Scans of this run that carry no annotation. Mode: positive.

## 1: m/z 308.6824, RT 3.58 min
mz:
179.0482, 162.0220, 307.1536, 113.0592, 76.0201, 116.0152, 300.6898, 99.0803, 268.0639, 85.0279, 101.0941, 137.0963, 155.1031, 181.1193
Height:
100, 57, 41, 20, 18, 18, 16, 16, 16, 16, 14, 13, 13, 11

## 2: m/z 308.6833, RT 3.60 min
mz:
162.0214, 307.1627, 179.0494, 107.0479, 145.0610, 113.0597, 291.1950, 85.0282, 159.1182, 76.0219, 99.0828, 300.1794, 157.0988, 293.2035
Height:
100, 81, 40, 26, 20, 17, 17, 15, 14, 12, 12, 12, 12, 11

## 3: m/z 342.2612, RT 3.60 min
mz:
342.2630, 181.0501, 291.1971, 159.0794, 163.0769, 172.1083, 309.1741, 311.1276, 306.0898, 157.1021, 203.1270, 245.0796, 99.0459, 125.0951
Height:
100, 13, 10, 7, 7, 7, 7, 7, 6, 6, 6, 6, 6, 5

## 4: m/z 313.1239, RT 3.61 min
mz:
313.1282, 149.0615, 311.2146, 181.1189, 149.0402, 295.1514, 149.0929, 291.0467, 121.1057, 169.0934, 159.1170, 170.1516, 259.0884, 295.1815
Height:
100, 72, 64, 41, 35, 33, 31, 30, 29, 28, 27, 27, 27, 25

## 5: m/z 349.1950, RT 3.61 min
mz:
349.1966, 293.1774, 79.0523, 107.0836, 333.1946, 347.1706, 223.1317, 253.1384, 208.0890, 331.1784, 183.0995, 189.1252, 226.0894, 193.1199
Height:
100, 11, 10, 10, 10, 10, 10, 10, 10, 9, 9, 9, 8, 8

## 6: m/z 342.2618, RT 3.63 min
mz:
342.2638, 107.0473, 97.0996, 291.1898, 153.0592, 321.1092, 124.0573, 250.0306, 265.1892, 163.0772, 181.0512, 123.1147, 149.0648, 171.1091
Height:
100, 29, 22, 21, 20, 19, 19, 19, 19, 18, 18, 18, 18, 18

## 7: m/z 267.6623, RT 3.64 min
mz:
247.0745, 214.0202, 249.1423, 162.0211, 240.1017, 206.0899, 133.0608, 238.1032, 218.0478, 216.1405, 117.0700, 177.1637, 231.1441, 122.0229
Height:
100, 87, 85, 78, 76, 72, 70, 70, 63, 61, 59, 59, 59, 57

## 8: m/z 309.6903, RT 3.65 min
mz:
179.0485, 162.0220, 76.0218, 144.0095, 162.1113, 83.0866, 116.0151, 286.2003, 85.0276, 258.1730, 273.1831, 119.0877, 139.1217, 179.0753
Height:
100, 16, 16, 12, 11, 11, 9, 9, 8, 8, 7, 6, 6, 6

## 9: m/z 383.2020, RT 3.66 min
mz:
383.2037, 381.1837, 381.2231, 183.1026, 233.1713, 194.1179, 346.2788, 367.2184, 269.2422, 285.1456, 201.1277, 247.1420, 255.1167, 117.0760
Height:
100, 49, 49, 37, 33, 30, 29, 27, 25, 25, 24, 24, 24, 23

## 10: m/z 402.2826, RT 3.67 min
mz:
402.2844, 400.2716, 385.1823, 221.1495, 163.1509, 379.1032, 343.1066, 374.1447, 315.0767, 119.0836, 85.0284, 123.0414, 318.9362, 145.0485
Height:
100, 19, 8, 7, 6, 5, 5, 5, 5, 5, 5, 5, 5, 4

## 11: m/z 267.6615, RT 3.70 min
mz:
162.0211, 249.1471, 144.0137, 164.0208, 259.1546, 259.1746, 97.1018, 171.0653, 165.1577, 216.1235, 180.0464, 266.1377, 216.1558, 97.0429
Height:
100, 67, 49, 46, 42, 30, 26, 26, 23, 23, 22, 22, 21, 20

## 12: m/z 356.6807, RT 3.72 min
mz:
179.0484, 184.0734, 162.0217, 258.1145, 104.1051, 181.0450, 356.6824, 107.0893, 111.0770, 175.1088, 269.0986, 199.0274, 180.0511, 195.1181
Height:
100, 96, 61, 25, 23, 16, 15, 12, 11, 11, 10, 10, 9, 8

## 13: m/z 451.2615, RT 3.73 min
mz:
451.2675, 449.2634, 405.2152, 449.2161, 415.2479, 245.1392, 433.2569, 309.1784, 409.1902, 433.2123, 160.0710, 406.2218, 425.7944, 426.1602
Height:
100, 23, 18, 15, 14, 14, 14, 14, 12, 12, 10, 10, 10, 10

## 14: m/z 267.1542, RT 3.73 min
mz:
267.1544, 162.0195, 233.1513, 189.1257, 95.0831, 156.1123, 189.0873, 249.1457, 256.9715, 130.0868, 250.1568, 129.0893, 109.0831, 209.1252
Height:
100, 22, 21, 19, 16, 16, 16, 15, 15, 14, 14, 13, 13, 13

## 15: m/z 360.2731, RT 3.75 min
mz:
360.2741, 184.0728, 179.0481, 162.0220, 283.1884, 180.0501, 163.0241, 181.0438, 185.0798, 81.0732, 284.1926, 341.1397, 109.0976, 163.2105
Height:
100, 40, 29, 21, 17, 10, 9, 9, 9, 8, 8, 7, 7, 7

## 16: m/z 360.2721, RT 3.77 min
mz:
360.2745, 184.0721, 162.0224, 179.0490, 104.1069, 124.9996, 258.1073, 185.0784, 163.1468, 163.0258, 346.1639, 337.8517, 164.0171, 299.1687
Height:
100, 76, 43, 41, 27, 25, 21, 20, 18, 17, 15, 15, 15, 15

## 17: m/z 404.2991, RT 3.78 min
mz:
404.3009, 402.2846, 125.0954, 349.1946, 235.0952, 86.0348, 253.1478, 307.1819, 85.0284, 251.1024, 315.2021, 318.9788, 136.0872, 221.0821
Height:
100, 16, 11, 11, 11, 10, 10, 10, 9, 9, 9, 9, 9, 9

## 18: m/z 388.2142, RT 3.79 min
mz:
167.1066, 373.2069, 355.1982, 149.0965, 107.0834, 167.0746, 231.1786, 386.2037, 351.2151, 122.0264, 347.2872, 93.0722, 267.2133, 173.1181
Height:
100, 92, 86, 80, 78, 77, 70, 70, 65, 61, 58, 57, 53, 51

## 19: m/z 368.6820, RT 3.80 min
mz:
104.1065, 184.0723, 162.0231, 206.0489, 332.1653, 79.0595, 183.9927, 367.1693, 116.0203, 179.0477, 174.1127, 331.1886, 85.0695, 137.0948
Height:
100, 75, 48, 40, 35, 34, 33, 31, 30, 30, 29, 29, 28, 28

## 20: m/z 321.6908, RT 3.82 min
mz:
179.0463, 83.0871, 162.0206, 305.1861, 275.1398, 284.1735, 216.1056, 155.0962, 161.0955, 320.1716, 163.0358, 145.1040, 154.0959, 205.0670
Height:
100, 73, 70, 52, 45, 44, 41, 40, 40, 37, 36, 35, 34, 34

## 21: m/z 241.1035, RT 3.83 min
mz:
241.1055, 233.0539, 180.0462, 234.0952, 144.0767, 163.0655, 109.0685, 179.0242, 190.0826, 139.0067, 99.0442, 205.1212, 223.0549, 197.1597
Height:
100, 37, 31, 27, 25, 24, 22, 22, 19, 18, 18, 17, 17, 16

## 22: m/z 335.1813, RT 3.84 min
mz:
335.1838, 179.0466, 307.1231, 144.0117, 95.0832, 227.0855, 167.0688, 150.0685, 317.0899, 246.9984, 291.1259, 218.1099, 85.0298, 203.0645
Height:
100, 11, 9, 8, 8, 8, 8, 7, 7, 7, 7, 6, 6, 6

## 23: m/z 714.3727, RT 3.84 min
mz:
714.3761, 184.0737, 104.1073, 409.1172, 427.1642, 496.2183, 468.1597, 207.0970, 275.0641, 320.1969, 374.2608, 415.0111, 559.2832, 370.8743
Height:
100, 59, 25, 14, 13, 11, 10, 10, 10, 9, 9, 9, 9, 9

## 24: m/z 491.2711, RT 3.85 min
mz:
195.0444, 489.2491, 179.0460, 491.2672, 130.0491, 179.1392, 225.1121, 197.1550, 309.1725, 199.0659, 320.2218, 185.1105, 375.1629, 95.0852
Height:
100, 83, 62, 58, 32, 29, 26, 25, 23, 21, 20, 19, 19, 19

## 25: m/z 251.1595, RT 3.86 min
mz:
226.0421, 230.1203, 111.0406, 187.1316, 141.0380, 165.0806, 177.0843, 249.1246, 125.0954, 174.9916, 234.1557, 197.1121, 151.1044, 235.1716
Height:
100, 88, 84, 84, 77, 74, 74, 72, 70, 60, 60, 58, 53, 53

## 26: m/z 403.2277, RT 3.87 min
mz:
403.2283, 385.2206, 387.2056, 325.1581, 179.0727, 213.1138, 227.1266, 252.1355, 338.9179, 199.0573, 157.0888, 254.0872, 290.1240, 175.0970
Height:
100, 93, 88, 78, 66, 62, 56, 55, 53, 51, 48, 48, 48, 47

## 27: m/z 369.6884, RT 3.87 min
mz:
184.0737, 179.0482, 162.0192, 109.0310, 248.1857, 107.0439, 161.1309, 351.1020, 144.0145, 185.1346, 327.1290, 104.1080, 117.0739, 210.1255
Height:
100, 48, 33, 19, 15, 15, 14, 14, 14, 14, 14, 13, 13, 13

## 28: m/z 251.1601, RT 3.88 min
mz:
251.1621, 125.0974, 141.0874, 217.1134, 249.1472, 151.1140, 193.0785, 197.0391, 235.1712, 117.0888, 153.1182, 205.0894, 233.1751, 111.0761
Height:
100, 4, 4, 4, 4, 4, 4, 4, 4, 4, 4, 4, 4, 3

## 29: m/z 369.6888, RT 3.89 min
mz:
184.0730, 179.0487, 258.1066, 162.0214, 185.0776, 104.1096, 189.1253, 211.1281, 301.7469, 308.1981, 317.1406, 368.1719, 109.0928, 337.2110
Height:
100, 30, 20, 17, 14, 12, 11, 9, 8, 8, 8, 8, 8, 7

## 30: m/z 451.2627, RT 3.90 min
mz:
451.2666, 449.2532, 173.1154, 335.1761, 415.2453, 116.0160, 449.2048, 249.1148, 265.1447, 277.1049, 189.1088, 321.1142, 149.0524, 162.0276
Height:
100, 61, 20, 17, 16, 15, 14, 14, 14, 14, 13, 13, 12, 12

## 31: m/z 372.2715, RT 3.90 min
mz:
184.0737, 372.2723, 116.0189, 186.0731, 185.0778, 179.0482, 245.1336, 177.0336, 303.2362, 169.0831, 105.0361, 281.1708, 109.1016, 99.0777
Height:
100, 51, 39, 36, 32, 32, 28, 25, 21, 20, 20, 19, 19, 18

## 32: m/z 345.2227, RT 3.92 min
mz:
345.2238, 258.1120, 291.1898, 327.2173, 173.0988, 180.1101, 192.1500, 195.1040, 328.1272, 162.0192, 299.1478, 185.1317, 311.2263, 335.0607
Height:
100, 13, 13, 13, 9, 9, 9, 8, 8, 8, 8, 8, 8, 8

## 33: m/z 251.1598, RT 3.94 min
mz:
251.1622, 133.0976, 193.1303, 242.1025, 211.0966, 137.0997, 180.0595, 186.0489, 125.1021, 233.0995, 156.0973, 189.1283, 235.1718, 175.1076
Height:
100, 13, 13, 11, 11, 11, 11, 10, 10, 10, 9, 9, 9, 8

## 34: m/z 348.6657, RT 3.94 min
mz:
171.1171, 332.1882, 144.0074, 253.0724, 338.6576, 93.0704, 237.0781, 275.1100, 91.0394, 165.0883, 167.0721, 169.1010, 105.0689, 161.1334
Height:
100, 65, 64, 53, 51, 50, 49, 46, 45, 42, 42, 42, 41, 41

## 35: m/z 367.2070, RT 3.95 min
mz:
184.0735, 104.1068, 179.0487, 258.1132, 367.2094, 162.0224, 144.0095, 116.0173, 124.9997, 303.2332, 365.1854, 189.1250, 105.0703, 175.1102
Height:
100, 70, 39, 37, 37, 31, 19, 18, 15, 14, 13, 13, 11, 11

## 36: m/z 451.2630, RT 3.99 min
mz:
451.2664, 449.2533, 335.1860, 247.1294, 449.2167, 311.2230, 433.2610, 393.2354, 157.1065, 251.1150, 307.1840, 429.0796, 237.1148, 385.1175
Height:
100, 24, 15, 15, 15, 12, 12, 11, 10, 10, 10, 10, 10, 10

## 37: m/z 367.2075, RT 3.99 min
mz:
367.2113, 253.1976, 351.1677, 365.1938, 184.0771, 179.0471, 271.2118, 162.0239, 191.0419, 86.9887, 107.0542, 115.1148, 189.1091, 365.1401
Height:
100, 75, 50, 48, 44, 42, 34, 29, 29, 28, 28, 26, 26, 26

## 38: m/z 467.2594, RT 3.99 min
mz:
467.2628, 251.1248, 465.2486, 267.1614, 357.1429, 309.2026, 354.1571, 167.0952, 219.0694, 274.1133, 384.1059, 95.0423, 181.0977, 307.1331
Height:
100, 85, 45, 25, 25, 23, 21, 20, 20, 19, 19, 19, 19, 19

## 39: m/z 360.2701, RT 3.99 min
mz:
350.0839, 279.1278, 343.1876, 122.1021, 162.0066, 294.1129, 163.0781, 263.1694, 259.1306, 289.1139, 149.0939, 184.0739, 213.1093, 342.1959
Height:
100, 91, 91, 87, 87, 80, 78, 78, 76, 76, 72, 70, 70, 70

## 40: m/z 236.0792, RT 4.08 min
mz:
236.0800, 155.0689, 214.0809, 159.0702, 173.0693, 211.0654, 150.0560, 183.0297, 229.0854, 156.0748, 112.0480, 159.0495, 176.0521, 127.0743
Height:
100, 29, 23, 17, 16, 16, 15, 14, 14, 14, 13, 13, 13, 12

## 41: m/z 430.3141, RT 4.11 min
mz:
430.3167, 227.1284, 189.1097, 413.2186, 428.3044, 155.0710, 413.1345, 95.0831, 125.0969, 123.0787, 395.2848, 414.2254, 428.2338, 85.0256
Height:
100, 67, 58, 57, 56, 34, 25, 24, 24, 21, 20, 20, 19, 18

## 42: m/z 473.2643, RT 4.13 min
mz:
473.2679, 179.0491, 162.0219, 295.2271, 277.2146, 261.1115, 177.1269, 161.1322, 95.0847, 195.1395, 278.2205, 471.3054, 163.0216, 196.1383
Height:
100, 65, 32, 27, 20, 19, 11, 11, 10, 10, 9, 8, 8, 7

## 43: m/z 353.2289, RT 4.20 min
mz:
353.2309, 351.2154, 139.0746, 266.0784, 325.1757, 344.6683, 195.0956, 167.1054, 235.1666, 152.0261, 182.1497, 195.0650, 212.2204, 239.1120
Height:
100, 38, 17, 17, 16, 16, 16, 15, 15, 15, 15, 15, 15, 15

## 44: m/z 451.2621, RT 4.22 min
mz:
451.2652, 449.2520, 414.2950, 179.0641, 158.0751, 339.2621, 432.3065, 201.1588, 307.1097, 267.1647, 415.3047, 233.0812, 433.1857, 165.0959
Height:
100, 37, 29, 22, 20, 19, 18, 18, 16, 16, 16, 15, 15, 15

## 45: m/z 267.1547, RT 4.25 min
mz:
267.1581, 202.0975, 259.1882, 159.0670, 259.0825, 99.0817, 129.0485, 258.1281, 133.1021, 147.1187, 163.1162, 183.0971, 209.1133, 223.1359
Height:
100, 24, 21, 20, 20, 19, 17, 17, 17, 16, 16, 16, 13, 13

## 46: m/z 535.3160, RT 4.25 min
mz:
533.3077, 535.3193, 261.1123, 361.2000, 251.1308, 373.6747, 247.1357, 151.0382, 207.0973, 239.1363, 291.1933, 351.3294, 473.2917, 183.0620
Height:
100, 99, 45, 38, 36, 26, 25, 24, 24, 23, 23, 23, 23, 22

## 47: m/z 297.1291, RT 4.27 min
mz:
297.1298, 217.1425, 281.1888, 174.0782, 263.7151, 160.0326, 273.0980, 279.1438, 285.2188, 258.9505, 286.1276, 295.1069, 105.0707, 217.0662
Height:
100, 14, 13, 12, 12, 11, 10, 10, 10, 10, 10, 9, 9, 9

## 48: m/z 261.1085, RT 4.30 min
mz:
261.1089, 99.0321, 217.2072, 175.0518, 209.1245, 95.0868, 165.0879, 162.0773, 113.0577, 127.0202, 246.1376, 233.1537
Height:
100, 18, 14, 13, 13, 13, 13, 11, 10, 8, 6, 6

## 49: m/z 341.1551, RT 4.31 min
mz:
341.1570, 307.2099, 339.2191, 339.3228, 137.1276, 191.0365, 164.0816, 321.1641, 339.1745, 163.0744, 195.1570, 223.0965, 251.1445, 153.0987
Height:
100, 10, 9, 9, 8, 8, 8, 8, 7, 7, 7, 7, 7, 7

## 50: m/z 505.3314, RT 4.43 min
mz:
505.3344, 503.3134, 162.0192, 187.1473, 223.1721, 184.0740, 471.2537, 503.2628, 265.1375, 164.0317, 410.2130, 181.0433, 307.2682, 137.1323
Height:
100, 15, 9, 6, 6, 6, 6, 5, 5, 4, 4, 4, 4, 4

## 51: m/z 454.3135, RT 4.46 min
mz:
454.3169, 251.1998, 85.0292, 378.7037, 452.2930, 145.0478, 98.1089, 100.0873, 95.0830, 184.1117, 119.0848, 124.1194, 177.0868, 189.1611
Height:
100, 8, 8, 8, 7, 7, 6, 6, 6, 5, 5, 5, 5, 5

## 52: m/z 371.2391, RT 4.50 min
mz:
371.2411, 329.1976, 249.0994, 304.2744, 173.1288, 184.0766, 334.1612, 170.1051, 220.1407, 135.0808, 226.1018, 228.0164, 278.2170, 355.2336
Height:
100, 8, 6, 6, 6, 6, 6, 5, 5, 5, 5, 5, 5, 5

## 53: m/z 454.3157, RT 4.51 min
mz:
454.3131, 452.2694, 207.1339, 267.1013, 242.0962, 173.1130, 213.1166, 319.0784, 417.1349, 439.1873, 185.1644, 412.1512, 173.1340, 299.0929
Height:
100, 33, 31, 31, 29, 28, 27, 27, 27, 27, 26, 26, 25, 25

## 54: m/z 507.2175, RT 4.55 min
mz:
265.1025, 507.2134, 498.5041, 471.1795, 505.2004, 175.1099, 128.1134, 235.1651, 505.2692, 231.1391, 366.1759, 162.0242, 306.1179, 501.2646
Height:
100, 26, 25, 24, 22, 21, 20, 20, 20, 19, 19, 19, 19, 19

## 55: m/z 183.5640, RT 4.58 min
mz:
172.0562, 181.0641, 179.0219, 143.0005, 161.0115, 145.0168, 181.0350, 124.9913, 181.0145, 175.0257, 146.0168, 163.0287, 182.0422, 156.1369
Height:
100, 75, 65, 62, 54, 49, 45, 36, 33, 32, 29, 28, 24, 23

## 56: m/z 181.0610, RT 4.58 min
mz:
172.0551, 134.9673, 88.9705, 93.0722, 181.0644, 179.0586, 95.0500
Height:
100, 45, 41, 39, 36, 25, 23

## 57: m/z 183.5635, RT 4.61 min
mz:
172.0563, 181.0655, 143.0005, 179.0219, 163.0240, 181.0383, 145.0189, 173.0372, 97.9670, 155.1087, 161.0152, 160.9990, 159.9551, 124.9953
Height:
100, 81, 73, 70, 64, 37, 36, 35, 31, 30, 27, 25, 23, 22

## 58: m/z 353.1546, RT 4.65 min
mz:
353.1574, 167.1055, 351.1618, 351.2198, 144.1007, 85.0311, 268.0772, 332.1551, 165.1575, 149.0917, 200.0984, 236.1225, 206.0893, 313.1340
Height:
100, 23, 14, 14, 14, 10, 8, 8, 8, 8, 7, 7, 7, 7

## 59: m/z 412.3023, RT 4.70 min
mz:
412.3049, 209.1193, 405.6840, 235.1289, 323.9958, 251.1152, 369.1157, 410.2930, 396.3166, 111.0427, 113.0961, 183.1134, 85.0284, 97.1016
Height:
100, 21, 16, 15, 15, 15, 14, 14, 14, 13, 13, 13, 13, 13

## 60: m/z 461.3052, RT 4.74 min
mz:
461.3077, 239.1336, 93.0722, 189.1172, 315.1100, 425.2537, 231.1635, 229.1182, 321.1649, 109.1016, 208.1065, 213.1615, 245.0767, 273.1676
Height:
100, 8, 7, 6, 6, 6, 6, 6, 6, 6, 6, 6, 5, 5

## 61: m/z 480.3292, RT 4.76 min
mz:
480.3297, 145.1006, 119.0869, 265.1357, 283.1011, 384.1838, 225.0877, 169.0936, 233.0819, 107.0882, 302.2178, 129.0462, 144.1009, 121.1050
Height:
100, 13, 10, 9, 7, 7, 7, 6, 6, 6, 6, 6, 6, 5

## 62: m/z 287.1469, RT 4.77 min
mz:
113.0601, 285.2261, 285.2879, 283.2418, 240.2357, 271.2045, 105.0729, 131.0880, 225.1684, 253.8045, 219.1047, 93.0646, 114.0727, 143.0910
Height:
100, 18, 15, 13, 13, 13, 12, 11, 11, 11, 10, 10, 10, 10

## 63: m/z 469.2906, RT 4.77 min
mz:
414.2991, 467.2298, 415.3032, 321.2538, 135.1199, 452.2388, 339.2742, 125.0574, 460.2809, 242.1240, 251.1839, 450.3544, 99.0480, 165.0907
Height:
100, 52, 46, 38, 37, 36, 34, 33, 32, 31, 31, 31, 30, 30

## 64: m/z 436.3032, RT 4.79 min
mz:
436.3056, 333.0259, 434.2565, 95.0888, 109.1037, 177.1297, 334.1790, 134.0987, 105.0953, 141.1253, 347.0941, 91.0506, 273.1675, 109.0662
Height:
100, 11, 11, 10, 9, 9, 9, 9, 8, 8, 8, 8, 8, 8

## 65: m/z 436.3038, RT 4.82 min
mz:
436.3028, 434.2552, 247.1357, 167.1107, 248.1197, 417.2773, 125.0597, 235.1318, 201.1135, 361.0828, 384.8674, 224.1030, 91.0716, 133.1229
Height:
100, 54, 28, 25, 23, 22, 21, 21, 21, 21, 21, 20, 19, 19

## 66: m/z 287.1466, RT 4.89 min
mz:
113.0586, 247.1295, 199.0235, 181.1192, 201.0514, 241.2418, 127.1215, 93.0704, 169.0937, 177.1319, 235.1685, 285.2979, 99.8843, 123.0811
Height:
100, 12, 11, 11, 11, 10, 10, 9, 9, 9, 9, 9, 9, 9

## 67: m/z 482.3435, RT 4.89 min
mz:
482.3494, 177.0683, 351.1392, 203.1351, 204.0671, 115.0102, 389.2123, 105.0689, 144.0934, 309.1852, 306.1288, 219.1520, 87.0463, 448.4844
Height:
100, 21, 20, 19, 19, 18, 18, 18, 18, 18, 17, 16, 16, 16

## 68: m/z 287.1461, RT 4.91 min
mz:
113.0589, 114.0638, 241.2312, 270.1088, 235.2081, 205.1210, 243.1229, 199.1414, 227.1181, 240.2203, 253.0533, 141.0497, 231.1000, 189.0762
Height:
100, 15, 11, 10, 10, 9, 9, 8, 8, 8, 8, 8, 8, 7

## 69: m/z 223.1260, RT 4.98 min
mz:
223.1288, 202.1035, 188.0942, 165.0829, 193.0979, 201.8737, 206.9789, 115.0057, 152.0580, 209.0665, 179.0665, 174.0884, 161.0952, 169.0365
Height:
100, 84, 20, 19, 19, 17, 17, 16, 16, 16, 15, 15, 14, 14

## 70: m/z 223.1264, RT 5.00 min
mz:
202.1031, 223.1263, 174.0875, 154.0735, 183.0889, 149.1328, 173.0830, 204.1025, 125.0418, 145.0679, 97.0642, 115.0058, 91.0583, 191.0639
Height:
100, 83, 40, 24, 24, 20, 19, 18, 17, 17, 16, 16, 15, 15

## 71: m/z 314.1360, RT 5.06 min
mz:
245.0671, 149.0623, 249.0672, 189.1174, 227.1273, 298.2711, 252.0755, 143.1055, 125.0968, 287.1265, 277.2215, 177.0207, 263.0766, 95.0857
Height:
100, 79, 65, 61, 57, 52, 50, 49, 48, 48, 45, 43, 43, 41

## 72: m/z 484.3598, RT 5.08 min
mz:
484.3645, 482.7538, 240.2317, 311.1918, 250.1664, 481.6999, 321.1382, 482.1983, 245.0601, 289.1719, 323.0396, 405.1951, 97.0644, 131.1064
Height:
100, 18, 14, 14, 13, 13, 12, 11, 11, 11, 11, 11, 10, 10

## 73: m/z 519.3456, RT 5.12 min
mz:
519.3474, 517.3091, 516.2491, 517.2753, 333.2077, 352.1583, 256.1767, 265.1403, 294.2288, 492.1661, 510.2487, 339.1851, 512.2299, 159.0318
Height:
100, 12, 12, 12, 11, 11, 10, 10, 10, 10, 10, 9, 9, 9

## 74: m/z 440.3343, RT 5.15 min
mz:
440.3367, 438.3182, 113.0960, 279.2265, 129.0529, 438.2151, 299.1133, 175.1047, 209.1132, 376.2582, 279.0711, 329.6620, 85.0283, 99.0777
Height:
100, 62, 20, 12, 10, 10, 10, 9, 9, 9, 9, 9, 9, 9

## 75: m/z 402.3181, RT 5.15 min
mz:
402.3217, 85.0299, 145.0534, 400.3148, 391.1907, 251.1338, 312.1158, 287.1665, 252.1352, 237.0195, 290.1542, 315.0710, 382.3824, 385.2149
Height:
100, 21, 9, 9, 8, 8, 8, 7, 7, 7, 7, 7, 7, 7

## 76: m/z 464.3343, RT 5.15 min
mz:
464.3372, 127.1112, 177.0841, 169.1039, 429.2608, 207.1309, 171.1180, 246.1432, 254.1440, 446.3947, 193.1284, 427.2332, 261.2344, 149.0671
Height:
100, 12, 12, 9, 9, 8, 8, 8, 8, 8, 7, 7, 7, 7

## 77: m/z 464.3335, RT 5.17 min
mz:
464.3361, 291.1535, 364.6525, 218.1037, 255.2184, 321.1592, 145.1015, 175.0996, 285.2233, 119.0852, 121.0985, 175.1523, 227.0701, 95.0481
Height:
100, 12, 11, 10, 9, 9, 9, 8, 8, 8, 7, 7, 7, 7

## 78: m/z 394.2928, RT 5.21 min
mz:
394.2950, 392.2824, 85.0284, 233.2004, 157.0495, 95.0872, 144.1033, 335.3036, 225.1094, 290.2366, 123.0372, 215.1848, 231.0522, 163.0760
Height:
100, 9, 8, 8, 8, 8, 8, 8, 8, 7, 6, 5, 5, 5

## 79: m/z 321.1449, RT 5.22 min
mz:
263.0815, 227.0557, 245.0771, 277.1425, 321.1479, 264.0853, 189.1133, 319.1113, 299.1350, 139.1222, 114.0578, 312.1470, 314.1502, 123.1146
Height:
100, 73, 57, 57, 54, 49, 47, 39, 35, 32, 31, 31, 31, 30

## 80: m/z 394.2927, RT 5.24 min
mz:
394.2958, 335.3133, 186.1064, 263.9363, 337.2342, 177.1270, 314.1713, 144.1009, 91.0567, 191.1801, 228.0259, 192.0871, 181.0553, 364.2086
Height:
100, 18, 17, 17, 16, 16, 16, 15, 15, 15, 14, 14, 13, 13

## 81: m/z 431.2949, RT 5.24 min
mz:
431.2979, 429.2793, 409.1215, 124.1264, 429.2485, 429.3447, 230.9069, 234.0861, 267.0579, 236.0586, 185.0944, 199.1448, 286.1559, 297.1406
Height:
100, 15, 12, 11, 11, 11, 10, 10, 10, 9, 9, 9, 9, 9

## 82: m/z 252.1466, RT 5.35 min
mz:
252.1475, 231.1254, 203.1099, 174.0910, 98.9810, 202.1106, 232.1290, 237.1860, 249.1034, 99.0484, 167.0751, 231.0644, 99.1158, 145.0660
Height:
100, 25, 23, 12, 8, 8, 7, 7, 7, 6, 6, 6, 6, 6

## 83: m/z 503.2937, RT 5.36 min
mz:
503.3010, 348.1649, 501.3231, 501.2835, 207.1316, 476.3047, 308.1784, 489.3384, 344.0709, 380.2567, 481.2112, 487.5049, 255.1015, 273.0732
Height:
100, 20, 17, 16, 14, 14, 13, 12, 12, 12, 12, 12, 11, 11

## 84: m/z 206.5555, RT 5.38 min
mz:
105.0334, 197.0118, 160.9901, 195.0504, 106.0333, 95.0606, 179.0027, 204.0590, 131.1042, 191.1607, 201.9989, 187.2245, 178.9765
Height:
100, 37, 19, 14, 8, 8, 8, 7, 7, 6, 6, 5, 4

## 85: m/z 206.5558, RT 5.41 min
mz:
105.0333, 197.0125, 160.9845, 179.0008, 195.0481, 186.0441, 106.0247, 200.0256, 106.0411, 147.1192, 204.0564, 110.1070, 193.0241, 153.9900
Height:
100, 48, 21, 19, 18, 14, 10, 9, 9, 9, 8, 8, 7, 6

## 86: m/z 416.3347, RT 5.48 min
mz:
416.3332, 339.2547, 162.1383, 113.0557, 100.0821, 310.2852, 401.1912, 199.1525, 165.0880, 293.1980, 187.0904, 219.1133, 281.1388, 305.1639
Height:
100, 12, 12, 11, 11, 11, 11, 11, 10, 10, 9, 9, 9, 9

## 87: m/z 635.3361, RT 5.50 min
mz:
635.3413, 337.1064, 319.2238, 377.2293, 633.3626, 249.1075, 411.2334, 175.1152, 322.2411, 338.1060, 215.1139, 261.1024, 362.2185, 395.2343
Height:
100, 65, 34, 30, 26, 23, 22, 20, 20, 20, 19, 19, 19, 19

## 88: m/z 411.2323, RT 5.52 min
mz:
411.2347, 135.0876, 187.1150, 101.0619, 409.3258, 294.2288, 144.9815, 184.0737, 252.0751, 394.0910, 97.0642, 112.0121, 215.1110, 395.2423
Height:
100, 14, 12, 10, 10, 10, 10, 10, 10, 10, 9, 9, 9, 9

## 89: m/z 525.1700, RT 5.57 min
mz:
525.1718, 523.2815, 157.1208, 337.0986, 522.2699, 253.0410, 281.1749, 328.9833, 479.2815, 331.2375, 158.1181, 209.0791, 462.4163, 508.2322
Height:
100, 14, 13, 12, 9, 9, 8, 8, 8, 8, 8, 8, 8, 8

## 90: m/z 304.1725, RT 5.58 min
mz:
113.0595, 284.2970, 266.2869, 254.2843, 114.0640, 123.0813, 302.3077, 137.1301, 275.0509, 147.0827, 206.0980, 239.1403, 286.1995, 228.1340
Height:
100, 21, 19, 17, 15, 14, 13, 12, 12, 12, 12, 12, 10, 10

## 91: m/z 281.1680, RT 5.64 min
mz:
281.1686, 203.1113, 191.0582, 231.0905, 174.0933, 199.1194, 232.1400, 263.2059, 154.0738, 193.0736, 263.1312, 249.1043, 245.1054, 155.0320
Height:
100, 30, 23, 20, 18, 12, 11, 10, 10, 10, 10, 10, 9, 9

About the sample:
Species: Homo sapiens
Acquired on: maXis
Study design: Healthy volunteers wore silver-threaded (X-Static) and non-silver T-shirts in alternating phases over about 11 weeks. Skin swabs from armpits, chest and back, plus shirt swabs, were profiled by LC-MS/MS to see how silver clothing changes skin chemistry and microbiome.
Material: skin swab, armpit
Time: Week 4
Clinical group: healthy
Method: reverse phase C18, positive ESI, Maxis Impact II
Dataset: Lululemon clothes study
